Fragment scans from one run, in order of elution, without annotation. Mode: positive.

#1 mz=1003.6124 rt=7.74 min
437.1837/4
887.5607/4
887.6234/9
888.6547/6
905.6488/43
906.6538/32
907.6163/8
907.6707/9
923.5562/20
923.6619/100
924.4096/4
924.5181/6
924.6667/54
925.6293/16
925.6643/14
1003.6083/5

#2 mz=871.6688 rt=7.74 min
111.0845/5
213.1668/5
239.1774/5
251.1798/9
253.1941/24
255.2131/10
257.1936/7
271.2035/16
281.2238/10
349.2882/13
365.2816/8
367.2342/13
367.2983/100
368.3052/33
369.3109/8
379.2989/8
383.2984/5
385.3091/55
386.3114/18
397.3089/42
398.3146/19
399.3144/5
415.3204/21
763.5941/13
764.6001/8
781.6170/37
782.5360/5
782.6154/15
783.6148/7
799.6249/36
800.6304/24
801.6319/10
817.6328/25
818.6362/13
819.6434/6
835.6451/6

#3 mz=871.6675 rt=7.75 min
213.1616/5
215.1827/9
227.1798/6
241.1933/5
251.1835/8
253.1967/19
254.2003/7
255.2015/7
257.1921/6
271.2042/15
281.2256/12
349.2908/10
350.2936/5
351.2997/5
365.2834/9
367.2977/100
368.2957/21
369.3083/8
385.3078/49
386.3106/15
395.2991/5
397.3094/34
398.3113/14
415.3221/18
763.5945/17
764.6051/10
781.6128/31
782.6245/13
783.6132/7
799.6219/20
800.5735/6
800.6296/16
801.6301/5
817.6432/14
818.6392/11
835.6489/5

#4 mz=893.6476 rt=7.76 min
97.1089/1
146.9893/1
159.1136/1
163.0934/1
184.0709/2
189.1697/1
225.1145/1
253.1694/1
255.2150/1
271.2065/1
393.2830/1
397.2831/1
397.3130/2
406.2702/2
409.3424/1
411.2859/1
411.3304/1
419.3492/1
420.3090/1
449.2713/1
485.2026/1
499.2144/1
591.1944/1
747.2751/1
800.6388/1
825.6148/1
889.5662/1
891.6304/3
893.6501/100

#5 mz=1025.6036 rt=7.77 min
140.0730/5
184.0759/8
200.9554/4
204.0827/3
226.9535/4
264.8928/3
415.3768/3
473.3171/5
559.2278/3
573.2988/5
575.2737/5
577.2947/5
578.2833/6
725.5749/3
893.6366/6
905.6483/4
1023.5376/3
1025.5995/100

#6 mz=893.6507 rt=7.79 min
97.1037/4
184.0747/6
223.1510/4
271.2122/5
302.7157/5
379.2931/6
393.3217/4
399.3106/4
402.1864/4
442.2908/5
445.3042/5
473.3150/5
492.2513/4
494.2813/4
495.3019/13
510.4287/4
758.3547/4
889.6655/6
890.6230/6
891.6251/5
891.6713/5
893.6496/100

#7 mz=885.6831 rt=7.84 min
213.1658/8
215.1827/8
251.1798/12
253.1960/17
255.2059/15
271.2049/7
281.2226/12
361.2942/16
363.3023/83
364.3068/26
365.3192/10
379.2978/45
381.3117/100
382.3137/42
395.2913/11
397.3102/70
398.3125/17
399.3229/16
400.3286/7
413.2950/8
415.3168/27
759.6057/39
760.5960/17
761.6127/9
777.6183/51
778.6177/37
795.4737/8
795.6268/51
796.6293/31
797.6202/10
813.6373/46
814.6392/23
815.6252/8
831.6519/40
832.6321/15
849.6532/9

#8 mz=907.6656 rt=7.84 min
98.1098/1
146.9822/1
149.0938/1
159.1148/2
184.0649/2
217.1500/1
226.9512/1
233.1996/1
283.0305/1
295.2062/1
308.0823/1
379.3049/2
395.3236/1
397.3086/2
423.3208/1
429.3231/1
473.3250/2
481.9786/1
495.3118/2
496.3105/1
511.3174/1
750.6440/1
778.6229/2
903.6277/1
904.5161/2
904.6415/4
905.0476/1
905.5410/3
905.6564/10
907.6710/100

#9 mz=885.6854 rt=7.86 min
213.1656/9
251.1752/11
253.1959/26
255.2078/21
271.2068/14
281.2253/11
307.2497/9
361.2827/12
363.3013/89
364.3022/28
365.3123/13
379.2955/47
380.3040/12
381.3166/100
382.2717/9
382.3171/43
395.2869/21
396.3006/9
397.3069/73
398.3120/17
399.3221/23
413.3082/10
415.3188/31
759.6097/34
760.6133/19
761.6138/9
777.6221/50
778.6229/26
779.6271/10
795.6298/51
796.6378/28
797.6331/10
813.6428/38
814.6453/25
831.6561/24
832.6536/13

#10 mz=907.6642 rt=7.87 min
135.1736/2
175.1629/2
226.9528/2
251.1832/2
255.0060/2
273.2227/2
284.1689/1
298.2260/2
361.2863/2
364.3094/2
379.3022/4
397.2549/3
397.3164/2
416.2534/2
422.8528/1
423.3438/2
439.3063/2
443.3154/2
454.2721/2
455.2863/2
457.3284/2
457.3677/1
473.3262/3
486.3491/2
577.2930/2
632.2729/2
726.5014/1
903.5510/2
903.6343/6
904.6390/9
905.4756/2
905.6364/10
907.6636/100

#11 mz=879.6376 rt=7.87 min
141.0935/9
251.1811/9
253.1955/39
254.1960/9
255.2098/40
256.2135/9
271.2042/12
273.2174/4
393.2811/6
395.2915/100
396.2968/23
397.3068/11
413.3060/15
473.3228/4
808.5998/4

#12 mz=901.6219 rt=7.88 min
135.1260/2
157.1040/2
159.1188/3
184.0755/2
226.9493/3
255.1959/3
363.3042/4
382.3333/2
395.2887/6
396.3464/2
397.3069/15
398.2932/2
409.2958/3
413.2999/2
414.3163/3
415.3230/7
416.3292/5
417.2869/3
427.3126/2
453.2909/11
471.2666/4
471.3156/6
472.3127/2
473.3484/3
495.3058/6
529.3582/2
542.4655/3
562.5240/2
636.4420/3
777.6039/3
777.6605/2
791.5801/2
792.4010/2
810.6131/3
845.6155/3
901.6242/100

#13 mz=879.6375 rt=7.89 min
141.0921/12
215.1778/6
251.1798/8
253.1962/48
254.2016/13
255.2113/48
256.2149/12
271.2083/17
272.2089/4
273.2155/6
285.1745/4
393.2755/7
395.2917/100
396.2923/26
397.3102/18
413.2998/15
414.3066/5
415.3162/6
473.3179/5
807.5955/4

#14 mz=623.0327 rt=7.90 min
216.9242/4
247.9259/4
267.9441/5
269.9325/5
285.9581/4
289.9440/10
291.9402/4
292.9299/4
309.9539/5
311.9476/5
329.9607/11
331.9507/12
351.9557/8
352.9318/4
353.9602/4
354.9394/4
371.9662/4
373.9709/6
391.9574/5
393.9708/21
394.9563/4
395.9687/4
411.9830/6
413.9760/14
415.9620/11
455.9922/16
457.9870/5
475.9962/29
476.9846/4
477.9940/28
478.9881/5
493.9908/4
540.0026/87
541.0150/12
558.0172/25
623.0316/100

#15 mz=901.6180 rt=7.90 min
144.1139/5
161.1150/7
166.8802/5
184.0653/10
226.9545/8
251.1706/7
253.1897/11
255.2050/10
256.1995/5
271.2002/8
307.2712/6
359.0090/5
366.7906/6
395.2935/6
396.2943/7
397.2357/6
397.3000/30
398.3104/13
399.3321/9
413.3067/8
415.1914/19
415.3185/34
416.1766/12
417.1861/5
453.2919/13
471.3068/8
483.2114/5
483.2935/6
483.3586/6
485.2549/6
485.3256/9
487.2969/8
517.0525/6
631.2711/9
832.6475/6
901.6086/100

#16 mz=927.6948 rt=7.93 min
109.1088/10
167.0659/10
251.1793/11
253.1963/32
271.1992/10
281.2295/15
295.2003/12
313.2601/12
397.3101/15
403.3002/26
405.3084/100
406.2754/10
406.3159/30
415.3264/11
421.3059/16
423.3268/34
424.3281/27
439.3239/17
441.3408/19
473.3325/21
511.2863/12
514.4632/10
666.4816/10
801.6109/15
802.6129/14
819.6152/29
820.6390/21
837.6483/40
838.6210/19
838.6594/17
855.5909/14
855.6599/28
856.6620/16
857.6591/11
873.6648/40
891.6496/10

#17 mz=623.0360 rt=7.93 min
125.9916/5
204.9779/4
245.9379/6
248.9798/4
269.9395/6
287.9483/8
289.9393/9
290.9265/7
309.9506/5
329.9527/6
331.9546/16
333.9498/6
349.9671/5
351.9615/7
352.9410/6
353.9603/5
393.9671/25
395.9609/6
396.9506/5
413.9797/21
415.9667/14
416.9568/4
455.9864/26
456.9925/4
457.9795/7
475.9945/25
477.9122/5
477.9875/46
478.9951/7
539.9207/11
540.0055/100
541.0040/12
558.0182/38
623.0338/78

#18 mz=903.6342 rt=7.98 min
397.3138/1
455.3066/3
456.3167/1
471.3062/3
472.3085/1
473.3200/1
901.6224/3
903.6346/100

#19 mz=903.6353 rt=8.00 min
395.2979/1
397.3071/1
398.3078/1
415.3260/1
455.3073/3
456.3154/1
471.3043/4
472.3172/1
473.3237/1
901.6235/3
903.6368/100

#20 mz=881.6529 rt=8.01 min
141.0961/6
251.1810/8
253.1949/20
254.1974/4
255.2094/24
256.2183/4
271.2046/10
287.1947/5
379.2991/5
395.2937/67
396.2971/14
397.3079/100
398.3093/25
413.3077/15
414.3063/5
415.3147/10
809.5984/7
810.6146/6

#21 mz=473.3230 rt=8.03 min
120.9631/2
163.1539/2
236.2316/3
251.1371/2
254.0238/2
471.3030/19
473.3228/100

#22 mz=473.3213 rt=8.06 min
135.1234/2
177.0206/2
200.9560/3
236.2445/3
255.2090/2
369.1896/3
471.3031/19
471.3707/2
473.3206/100

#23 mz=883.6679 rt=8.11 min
253.1924/5
255.2082/7
287.2025/6
379.2983/5
395.2920/18
396.2957/7
397.3074/100
398.3107/32
399.3167/6
415.3177/10
793.6115/4
811.6226/6

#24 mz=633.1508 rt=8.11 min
167.0506/1
168.0496/1
223.0666/3
224.9838/1
225.0307/2
225.0738/1
226.0452/1
227.0337/1
285.0148/1
287.0119/1
299.0764/1
300.0620/3
301.0578/1
305.0193/1
311.7433/1
329.2289/1
330.2443/1
343.0166/1
355.0748/2
356.0752/2
357.0223/1
358.0686/4
359.0331/2
361.0376/1
373.0870/1
374.0779/1
374.1036/1
433.1541/1
495.2812/1
500.2406/1
577.2744/1
606.9241/1
631.3870/1
631.4329/1
631.4700/1
633.1499/100

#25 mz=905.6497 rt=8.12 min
397.3104/1
398.3130/1
453.3032/1
455.3156/2
456.3040/1
456.3235/1
473.2499/1
473.3232/4
474.3333/1
903.6306/11
905.6489/100

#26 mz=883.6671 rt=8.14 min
379.2971/5
395.2915/11
397.3076/100
398.3115/29
399.3169/7
415.3181/9
793.6100/6
811.6241/8
812.6255/5

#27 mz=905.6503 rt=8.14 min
397.3089/1
398.3135/1
455.3122/2
456.3158/1
473.3228/3
474.3300/1
903.6381/3
905.6494/100

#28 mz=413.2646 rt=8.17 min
95.0847/13
105.0729/7
119.0651/7
121.1047/10
131.0908/7
143.0850/5
145.1038/14
146.1048/5
147.1145/18
149.1340/6
159.1205/9
161.1376/5
171.0097/16
171.1234/5
173.1150/9
173.1351/12
189.0166/61
189.1676/5
199.1476/13
201.1681/9
213.1635/7
215.1799/9
227.1742/12
239.1719/12
241.1953/7
253.1911/12
254.2003/12
255.1737/5
255.2111/26
256.2194/5
289.2201/5
301.1409/100
302.1485/15
395.2998/7
397.3095/67
398.3190/10

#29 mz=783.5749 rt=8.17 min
184.0745/60
185.0782/5
301.1394/9
393.2951/100
394.2974/25
413.2642/63
414.2688/18

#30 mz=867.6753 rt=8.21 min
161.1322/9
184.0739/7
187.1451/7
199.1512/7
201.1669/10
253.1942/10
254.2028/8
255.2125/21
271.2043/7
363.3071/41
364.3087/14
379.2977/10
381.2774/20
381.3153/51
382.3098/18
395.2950/16
396.3011/9
397.3055/100
398.3096/32
399.3201/22
413.2668/11
413.3158/8
414.3145/7
415.3208/46
417.2984/7
474.3174/7
477.3634/8
479.3750/11
759.6284/10
777.5434/8
777.6009/15
778.6261/10
796.6135/7
813.6398/8
814.5742/8
865.6320/10

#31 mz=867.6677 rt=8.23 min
109.1034/11
146.9885/10
189.1570/11
213.1621/13
251.1756/14
253.1853/14
255.1995/20
281.2205/10
353.2881/9
361.2747/13
363.3020/27
364.3145/18
381.3098/51
382.3215/17
383.3013/10
393.2643/13
395.2946/9
396.2824/17
397.2215/13
397.3064/100
398.3034/25
399.3238/16
413.2574/19
413.3057/11
415.3190/59
416.3213/20
473.3263/15
477.3260/11
477.3842/12
479.3271/10
479.3910/11
495.2964/24
760.6256/11
777.6284/17
778.6224/20
865.6154/19

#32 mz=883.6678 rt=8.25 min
287.1980/5
289.2141/4
379.2940/5
395.2946/10
396.2954/4
397.3084/100
398.3119/27
399.3168/6
413.2647/11
415.3194/9
495.2992/35
496.3009/7
811.6257/6

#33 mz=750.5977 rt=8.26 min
184.0774/8
301.1393/13
360.3266/5
413.2644/100
414.2698/24

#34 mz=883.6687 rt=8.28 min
253.1968/4
287.1950/4
289.2177/4
379.2983/6
395.2936/16
397.3075/100
398.3122/32
399.3207/4
413.2679/6
415.3138/9
495.3006/18
496.3083/6
793.6078/4
811.6213/5

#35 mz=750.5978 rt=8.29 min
184.0742/20
185.0620/5
185.0816/5
200.9585/6
226.9428/6
301.1416/10
393.2740/6
413.1557/4
413.2623/100
414.2644/26
454.2874/5
570.5192/5

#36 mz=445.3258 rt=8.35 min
123.1155/4
176.0747/5
184.8870/5
185.1216/4
205.1971/5
249.9276/5
443.3262/11
445.3307/100

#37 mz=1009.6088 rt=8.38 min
174.0364/3
184.0774/4
200.9558/3
221.0003/3
226.9557/5
337.0049/3
396.9370/4
449.1147/3
477.3414/3
495.2651/3
505.0187/3
531.7999/3
556.5076/3
559.2698/5
993.5416/3
1007.5001/3
1007.5891/9
1009.6072/100

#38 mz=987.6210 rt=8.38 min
226.9574/9
295.1075/5
389.3589/6
397.3138/5
457.3188/7
495.2662/6
511.2762/5
577.2863/5
648.3674/6
725.5727/6
726.5186/5
853.5982/6
871.4941/5
871.6288/39
872.5612/10
872.6443/15
874.6420/6
887.6376/9
888.0901/5
889.5349/17
889.6453/67
890.6451/33
891.6425/18
892.6721/6
905.5774/5
905.6588/12
906.6641/7
907.3804/6
907.4524/7
907.6732/100
908.4662/5
908.5014/9
908.6735/73
909.6716/25
910.6542/9
987.6353/13

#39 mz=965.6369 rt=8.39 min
184.0759/14
200.9494/8
226.9567/11
253.1947/27
255.2113/11
363.3007/23
365.3058/9
379.3042/41
380.2939/21
381.2571/8
381.3110/100
382.3121/35
383.3231/17
397.2397/11
397.3033/52
398.3170/11
399.3193/99
400.3332/45
401.3391/11
415.3234/45
416.3233/9
479.2838/47
638.4491/9
697.5162/9
777.6033/16
778.5959/14
795.5236/9
795.6240/50
796.6351/26
797.6456/16
813.6432/52
814.6512/33
815.6829/12
831.6486/46
832.6547/29
849.6597/15

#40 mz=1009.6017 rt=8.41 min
168.0950/1
226.9539/1
269.0990/1
408.3315/1
433.3233/2
475.3221/1
532.2438/1
555.3069/1
555.3605/1
558.2830/1
559.2703/3
561.2664/2
563.2737/2
589.0994/1
630.2816/1
666.5624/1
753.3790/1
908.6719/1
941.2665/1
1007.5862/2
1007.6137/3
1009.6119/100

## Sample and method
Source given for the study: animalia
Mass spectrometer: maXis
Preparation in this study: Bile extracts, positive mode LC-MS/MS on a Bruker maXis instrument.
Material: bile
Method: positive mode LC-MS/MS, maXis
Title: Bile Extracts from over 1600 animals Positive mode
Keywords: Bile Acids, Animals, Bile Salts
